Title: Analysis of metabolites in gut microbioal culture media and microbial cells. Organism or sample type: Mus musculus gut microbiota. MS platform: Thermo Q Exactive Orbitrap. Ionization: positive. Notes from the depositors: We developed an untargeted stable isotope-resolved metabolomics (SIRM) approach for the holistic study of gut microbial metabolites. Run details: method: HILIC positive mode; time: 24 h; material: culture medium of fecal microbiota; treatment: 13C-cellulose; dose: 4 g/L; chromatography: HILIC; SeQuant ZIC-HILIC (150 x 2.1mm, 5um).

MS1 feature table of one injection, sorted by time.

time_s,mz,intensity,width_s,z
527,176.0011,9.2e5,7,-
527,228.0864,8.8e5,16,-
527,175.9833,8.4e5,6,-
527,236.1125,7.9e5,9,-
527,255.0731,7.5e5,7,-
529,149.0556,5.5e6,6,-
529,132.0114,5.1e6,10,-
529,239.0596,4.3e6,7,-
529,236.0586,3.7e6,13,-
529,314.1089,3.6e6,11,-
529,228.0975,3.4e6,19,-
529,234.0970,3.2e6,11,-
529,300.9976,3.0e6,6,-
529,289.0959,2.9e6,7,-
529,257.0700,2.2e6,7,-
529,177.0327,2.2e6,60,-
529,186.0218,2.1e6,6,-
529,265.0218,2.1e6,7,-
529,186.0760,2.1e6,14,-
529,328.0517,2.0e6,6,-
529,245.9722,1.5e6,4,-
529,292.0952,1.4e6,6,-
529,391.1449,1.4e6,6,-
529,317.9952,1.4e6,11,-
529,277.1392,1.4e6,11,-
529,133.0147,1.2e6,6,-
529,284.0792,1.2e6,7,-
529,241.1289,1.1e6,13,-
529,88.0398,1.0e6,10,-
529,238.0818,9.7e5,7,-
529,196.0602,9.7e5,10,-
529,273.9867,9.6e5,7,-
529,176.0376,9.2e5,10,-
529,316.1134,9.0e5,10,-
529,184.0062,8.5e5,10,-
529,301.0856,8.0e5,26,-
529,148.0336,7.5e5,6,-
529,85.0766,7.1e5,43,-
529,182.0922,6.5e5,7,-
530,233.0587,5.0e6,11,-
530,233.1129,4.3e6,9,-
530,149.0233,4.1e6,6,-
530,236.0044,4.0e6,6,-
530,240.1492,3.7e6,13,1
530,144.0655,3.7e6,9,-
530,210.0430,3.6e6,11,-
530,284.1236,3.3e6,9,-
530,317.9587,3.3e6,9,-
530,188.0373,3.2e6,7,-
530,244.0926,3.2e6,9,-
530,175.0712,3.1e6,9,-
530,133.0318,2.9e6,9,-
530,122.0272,2.7e6,9,-
530,180.0766,2.7e6,10,-
530,191.1024,2.4e6,11,-
530,241.0751,2.2e6,7,-
530,199.0711,2.1e6,10,-
530,234.0429,2.0e6,9,-
530,288.1184,1.9e6,16,-
530,267.0373,1.9e6,7,-
530,477.2198,1.9e6,20,-
530,247.0382,1.8e6,9,-
530,304.1496,1.8e6,11,-
530,256.0926,1.8e6,16,-
530,246.2084,1.7e6,9,-
530,197.0556,1.7e6,6,-
530,150.0583,1.6e6,7,-
530,219.0432,1.6e6,7,-
530,609.3342,1.6e6,13,-
530,214.0820,1.5e6,4,-
530,205.0816,1.4e6,4,-
530,60.0565,1.4e6,17,-
530,255.9764,1.4e6,6,-
530,268.1764,1.2e6,11,-
530,234.1079,1.2e6,7,-
530,287.0691,1.2e6,14,-
530,300.1663,1.2e6,20,-
530,231.1334,1.1e6,6,-
530,244.2017,1.1e6,7,-
530,220.1292,1.1e6,7,-
530,302.1341,1.0e6,46,-
530,190.0441,1.0e6,7,-
530,289.1866,1.0e6,10,-
530,471.2913,1.0e6,14,-
530,278.5995,9.7e5,7,-
530,272.1237,9.5e5,10,-
530,177.0691,9.3e5,6,-
530,273.0537,9.1e5,14,-
530,319.0951,8.8e5,23,-
530,241.1180,8.4e5,11,-
530,359.1551,7.9e5,7,-
530,205.0640,7.2e5,6,-
530,344.1554,7.1e5,19,-
530,266.0145,7.0e5,9,-
532,153.1386,5.2e6,9,-
532,180.0146,4.8e6,9,-
532,142.0321,4.4e6,6,-
532,248.1602,4.3e6,10,1
532,136.9725,4.2e6,9,-
532,118.9622,3.7e6,7,-
